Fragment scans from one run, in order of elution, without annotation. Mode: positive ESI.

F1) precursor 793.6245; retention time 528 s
184.0743 = 100
221.1736 = 50
250.1750 = 36
266.1715 = 11
185.0779 = 8
220.1688 = 8
251.1784 = 6
206.1504 = 6
362.2982 = 5
178.1200 = 5

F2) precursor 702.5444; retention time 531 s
184.0757 = 100
339.2870 = 32
185.0793 = 14
364.2513 = 9
340.2869 = 8
327.2261 = 6
177.1074 = 5
313.2726 = 5
237.2222 = 5
279.2709 = 4

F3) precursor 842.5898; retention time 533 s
184.0752 = 100
205.1440 = 13
133.0872 = 12
177.1132 = 12
159.1448 = 12
185.0791 = 11
785.4743 = 10
661.4699 = 9
191.1348 = 8
189.1136 = 7

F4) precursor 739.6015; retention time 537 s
381.2948 = 100
184.0739 = 34
382.2974 = 23

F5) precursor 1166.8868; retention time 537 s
808.5804 = 100
809.5800 = 44
810.5867 = 14
806.5671 = 14
807.5900 = 12
806.6234 = 8
749.4946 = 8
832.5732 = 7
750.5125 = 7
188.0120 = 7

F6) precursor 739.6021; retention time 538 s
381.2958 = 100
184.0741 = 38
382.2972 = 17
146.9834 = 4

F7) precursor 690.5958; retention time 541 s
184.0741 = 100
381.2969 = 19
332.2918 = 18
385.2370 = 16
185.0784 = 10
125.0030 = 7
177.1163 = 5
89.0677 = 5
379.1722 = 4
95.0927 = 4

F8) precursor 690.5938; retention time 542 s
184.0737 = 100
381.2919 = 15
385.2345 = 10
185.0747 = 6
379.1743 = 6
177.1132 = 5
133.0898 = 5

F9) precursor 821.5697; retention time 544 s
184.0736 = 100
146.9847 = 19
133.0862 = 16
89.0621 = 12
186.0793 = 9
191.1340 = 8
134.0951 = 7
145.0948 = 7
103.0804 = 6
637.4825 = 6

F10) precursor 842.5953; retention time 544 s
184.0734 = 100
147.1025 = 14
146.9890 = 11
89.0656 = 9
133.0659 = 7
205.1500 = 7
117.0961 = 6
111.0833 = 6
123.0454 = 6
208.1483 = 6

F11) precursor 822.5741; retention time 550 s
184.0755 = 100
191.1271 = 13
185.0795 = 13
89.0668 = 11
133.0901 = 10
177.1148 = 8
103.0825 = 7
205.1449 = 7
101.0609 = 6
87.0493 = 6

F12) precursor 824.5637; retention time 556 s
184.0759 = 100
824.5653 = 14
191.1307 = 10
213.1125 = 10
86.1004 = 7
177.1125 = 7
263.0924 = 6
821.6193 = 6
207.0991 = 5
575.5031 = 5

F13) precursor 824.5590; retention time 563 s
184.0742 = 100
146.9827 = 15
133.0889 = 14
89.0666 = 12
103.0810 = 10
765.5003 = 9
822.5640 = 9
191.1257 = 8
431.2413 = 8
641.5029 = 8

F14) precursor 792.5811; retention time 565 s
184.0736 = 100
146.9830 = 16
790.5659 = 14
185.0773 = 9
733.5084 = 9
731.4966 = 9
732.4966 = 7
792.5862 = 5
607.5036 = 5
279.2665 = 4

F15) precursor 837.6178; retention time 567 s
184.0748 = 100
146.9861 = 13
650.5190 = 12
833.5864 = 10
774.5148 = 8
651.5217 = 7
147.1048 = 7
185.0786 = 7
775.5037 = 5
834.5904 = 5

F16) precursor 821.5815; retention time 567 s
184.0746 = 100
756.5581 = 25
191.1313 = 23
177.1146 = 21
808.5889 = 16
147.1049 = 16
821.5828 = 16
159.1377 = 14
133.0882 = 14
263.1945 = 13

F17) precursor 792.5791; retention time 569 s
184.0739 = 100
146.9848 = 30
185.0768 = 18
790.5615 = 11
731.4984 = 8
147.1007 = 6
177.1181 = 6
792.5767 = 5
133.0873 = 5
732.5035 = 5

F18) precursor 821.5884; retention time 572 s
184.0737 = 100
756.5550 = 32
147.1026 = 19
804.5499 = 14
818.6063 = 13
811.6183 = 11
395.2592 = 11
757.5400 = 11
133.0906 = 10
185.0765 = 9

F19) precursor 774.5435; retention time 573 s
184.0750 = 100
164.0107 = 16
133.0870 = 16
774.5455 = 13
385.2701 = 11
731.5015 = 11
147.1036 = 10
103.0796 = 7
171.1025 = 6
205.1491 = 5

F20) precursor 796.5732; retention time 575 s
184.0742 = 100
794.5906 = 14
159.1402 = 14
133.0879 = 13
191.1295 = 11
756.5477 = 10
782.5560 = 9
117.0946 = 9
205.1442 = 9
147.1050 = 8

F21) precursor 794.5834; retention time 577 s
184.0749 = 100
146.9848 = 17
650.5228 = 13
649.5234 = 11
133.0898 = 10
191.1289 = 10
185.0780 = 8
651.5117 = 6
164.0129 = 6
794.5813 = 5

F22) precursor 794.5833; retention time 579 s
184.0743 = 100
650.5199 = 12
146.9830 = 12
649.5120 = 11
133.0907 = 10
213.1098 = 9
191.1279 = 9
651.5257 = 6
403.2333 = 6
164.0084 = 6

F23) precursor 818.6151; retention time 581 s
481.2825 = 100
184.0750 = 29
482.2885 = 25
483.2875 = 5
133.0861 = 5
360.3188 = 5

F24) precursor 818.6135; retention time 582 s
481.2827 = 100
184.0742 = 39
482.2872 = 28
133.0909 = 8
483.2903 = 6

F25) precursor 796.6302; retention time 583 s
184.0740 = 100
403.2350 = 40
347.1731 = 33
459.3001 = 27
338.3363 = 14
146.9840 = 14
89.0641 = 12
404.2428 = 11
177.1119 = 11
460.3041 = 10

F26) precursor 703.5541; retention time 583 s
184.0753 = 100
339.2880 = 67
361.3221 = 18
185.0773 = 14
340.2914 = 13
362.3287 = 7
266.2829 = 6
561.5291 = 6
313.2657 = 6
364.2702 = 5

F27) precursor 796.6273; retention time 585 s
184.0749 = 100
403.2339 = 33
347.1750 = 26
177.1129 = 10
146.9832 = 9
199.0945 = 9
191.1305 = 9
147.1033 = 8
459.2993 = 8
159.1418 = 6

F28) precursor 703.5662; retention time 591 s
184.0744 = 100
339.2880 = 30
355.0679 = 16
299.0587 = 10
359.0252 = 10
223.0647 = 9
340.2944 = 7
364.2589 = 7
356.0700 = 6
185.0755 = 5

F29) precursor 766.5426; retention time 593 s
184.0734 = 100
185.0826 = 11
623.4988 = 11
624.5051 = 10
177.1168 = 7
627.5302 = 7
707.4987 = 6
146.9809 = 5
186.0756 = 5
625.5160 = 4

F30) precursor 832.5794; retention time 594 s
184.0734 = 100
832.5791 = 87
146.9838 = 73
773.5093 = 69
649.5109 = 67
650.5190 = 31
774.5072 = 31
627.5422 = 27
651.5231 = 20
628.5367 = 18

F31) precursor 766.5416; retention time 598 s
184.0749 = 100
623.4985 = 16
185.0752 = 12
186.0796 = 11
627.5348 = 9
624.5229 = 9
766.5450 = 7
191.1342 = 6
164.0118 = 6
159.1355 = 6

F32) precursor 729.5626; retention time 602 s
184.0756 = 100
339.2857 = 40
177.1087 = 12
89.0634 = 12
146.9839 = 11
390.2751 = 10
193.0810 = 10
340.2895 = 9
133.0826 = 9
667.4931 = 8

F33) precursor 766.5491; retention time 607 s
184.0730 = 100
623.5052 = 14
147.1029 = 11
624.4951 = 9
185.0773 = 9
133.0889 = 8
164.0076 = 7
177.1047 = 6
186.0820 = 6
603.5608 = 6

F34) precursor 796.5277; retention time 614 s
184.0757 = 100
796.5358 = 25
133.0890 = 17
161.1213 = 14
199.0971 = 13
213.1098 = 13
146.9873 = 13
205.1457 = 13
737.4830 = 11
164.0087 = 11

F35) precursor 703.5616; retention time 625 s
184.0722 = 100
339.2921 = 27
185.0775 = 14
340.2836 = 13
226.9475 = 8
165.1683 = 7
256.1215 = 7
193.0837 = 7
97.0696 = 6
317.2134 = 6

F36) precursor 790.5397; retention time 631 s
184.0723 = 100
722.5650 = 19
649.5151 = 17
164.0062 = 15
185.0751 = 14
146.9832 = 12
123.0450 = 6
613.4743 = 6
244.9719 = 6
105.0778 = 5

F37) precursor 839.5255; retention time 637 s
663.4929 = 100
839.5265 = 41
664.4899 = 35
184.0743 = 26
665.5081 = 14
335.2547 = 7
351.2325 = 7
430.9067 = 6
783.5710 = 5
417.2407 = 5

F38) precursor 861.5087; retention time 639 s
861.5078 = 100
533.2722 = 16
133.0877 = 12
605.2704 = 11
184.0757 = 8
205.1442 = 7
123.0846 = 6
277.1417 = 6
133.0658 = 6
305.1328 = 6

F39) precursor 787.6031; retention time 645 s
184.0738 = 100
146.9851 = 29
226.9536 = 14
601.5009 = 10
783.5979 = 9
784.5817 = 7
185.0759 = 6
647.4951 = 6
649.5059 = 6
395.1371 = 6

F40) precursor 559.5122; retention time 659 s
559.5185 = 100
557.5005 = 7
237.1133 = 7
176.0674 = 5
325.1188 = 5
122.0304 = 4
158.9714 = 4
90.9797 = 4
195.0992 = 4
234.1468 = 4

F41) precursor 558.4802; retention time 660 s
558.4798 = 100
158.9630 = 16
195.0985 = 15
149.0294 = 12
175.0378 = 12
179.1056 = 11
124.0763 = 11
287.1570 = 11
288.0758 = 11
543.5432 = 11

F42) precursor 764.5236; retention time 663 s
184.0724 = 100
226.9475 = 17
185.0707 = 16
762.5100 = 16
760.5793 = 12
270.9734 = 11
159.1402 = 10
625.5227 = 10
193.0874 = 9
761.5636 = 9

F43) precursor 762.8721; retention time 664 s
184.0735 = 100
760.5847 = 39
226.9510 = 13
185.0794 = 6
197.0726 = 5
158.9710 = 5
317.0269 = 5
420.8806 = 4
389.2592 = 4
506.3568 = 4

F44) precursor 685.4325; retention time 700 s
685.4265 = 100
175.0321 = 11
197.0783 = 10
683.5358 = 10
238.1127 = 9
135.0021 = 9
237.1093 = 8
552.3513 = 7
345.2043 = 7
235.1285 = 7

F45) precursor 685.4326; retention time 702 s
685.4323 = 100
233.1284 = 7
253.0972 = 7
223.0655 = 7
319.1875 = 7
385.1806 = 6
203.1105 = 6
434.9532 = 6
257.1020 = 5
399.2002 = 5

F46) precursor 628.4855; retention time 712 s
560.4971 = 100
561.5089 = 30
219.1471 = 10
281.1364 = 9
319.1948 = 7
252.2280 = 7
287.1380 = 7
255.0875 = 6
215.0335 = 6
253.1026 = 6

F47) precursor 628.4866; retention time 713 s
560.4980 = 100
561.5035 = 32
562.5126 = 9
285.2802 = 8
115.0809 = 8
195.0939 = 7
137.0620 = 7
203.0245 = 7
151.0539 = 6
625.3768 = 6

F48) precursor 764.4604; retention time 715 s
158.9685 = 100
226.9521 = 93
184.0765 = 63
560.4979 = 16
91.9844 = 7
561.5169 = 7
472.3428 = 7
764.4623 = 7
164.0123 = 7
87.0508 = 6

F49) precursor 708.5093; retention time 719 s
551.3303 = 100
607.3914 = 98
663.4511 = 62
495.2673 = 48
608.3965 = 47
664.4540 = 32
552.3317 = 31
496.2714 = 15
439.2004 = 10
665.4716 = 8

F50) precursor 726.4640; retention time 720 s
685.4378 = 100
686.4404 = 46
687.4465 = 11

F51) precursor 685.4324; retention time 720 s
685.4385 = 100

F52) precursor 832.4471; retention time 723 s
226.9537 = 100
649.5220 = 16
158.9629 = 12
294.9360 = 9
227.9520 = 8
560.5078 = 8
173.0830 = 7
337.2122 = 6
650.5225 = 6
295.1441 = 6

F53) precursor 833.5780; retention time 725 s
226.9539 = 100
158.9682 = 27
146.9857 = 15
184.0730 = 12
295.1128 = 12
294.9420 = 11
833.5818 = 11
560.5138 = 8
561.4951 = 8
103.0739 = 6

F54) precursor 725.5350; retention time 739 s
685.4316 = 100
686.4332 = 33
164.0080 = 10
687.4392 = 10
359.2130 = 8
725.5279 = 5
148.9995 = 5
135.0068 = 5
95.0534 = 5
666.4944 = 4

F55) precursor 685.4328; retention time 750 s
685.4344 = 100
237.1138 = 5
615.5032 = 5
181.0900 = 5
265.1016 = 4
295.1523 = 4
683.6426 = 3
616.5040 = 3
193.1234 = 3
336.1835 = 3

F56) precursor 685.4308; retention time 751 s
685.4369 = 100
615.5039 = 4
382.1963 = 4
283.2586 = 4
683.5490 = 3
237.1108 = 3
181.0822 = 3
123.0439 = 3
134.0220 = 3
616.5703 = 3

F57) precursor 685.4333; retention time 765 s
685.4352 = 100
615.4871 = 41
616.4990 = 22
616.5456 = 11
193.0874 = 9
154.1003 = 8
267.1228 = 7
614.4244 = 7
107.0905 = 6
601.4053 = 6

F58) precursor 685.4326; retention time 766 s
685.4353 = 100
615.4938 = 32
616.5060 = 21
369.1866 = 7
617.5014 = 6
132.1074 = 5
609.4050 = 5
249.1060 = 5
111.1148 = 5
125.0568 = 5

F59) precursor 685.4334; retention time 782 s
685.4372 = 100
301.1686 = 8
421.2363 = 7
323.1390 = 7
123.0417 = 6
132.9887 = 6
191.8072 = 6
226.9528 = 6
339.0346 = 6
269.1358 = 5

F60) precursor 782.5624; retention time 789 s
146.9835 = 100
184.0730 = 88
782.5624 = 56
599.4976 = 41
723.4902 = 36
577.5139 = 32
600.4995 = 21
724.4916 = 14
578.5162 = 8
725.4952 = 6

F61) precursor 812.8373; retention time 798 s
184.0737 = 100
336.9236 = 29
226.9503 = 25
200.9520 = 16
472.8958 = 11
146.9853 = 10
809.5867 = 8
404.9181 = 8
782.5715 = 5
164.0058 = 5

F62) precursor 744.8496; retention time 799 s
200.9526 = 100
336.9250 = 70
226.9517 = 34
184.0754 = 26
158.9644 = 17
404.9080 = 14
472.8992 = 13
228.9566 = 9
540.8920 = 8
362.9344 = 8

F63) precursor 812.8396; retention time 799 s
184.0738 = 100
226.9529 = 55
810.5984 = 34
472.9037 = 27
404.9135 = 24
540.8867 = 22
809.5880 = 15
200.9512 = 15
608.8729 = 11
362.9399 = 9

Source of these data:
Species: Mus musculus
Instrument: maXis 4G
Preparation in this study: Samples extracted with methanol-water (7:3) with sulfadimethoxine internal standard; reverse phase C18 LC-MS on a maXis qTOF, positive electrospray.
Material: gallbladder
Treatment: PLT bile acid gavage
Extract: methanol-water (7:3)
Title: Bile acids gavage experiment
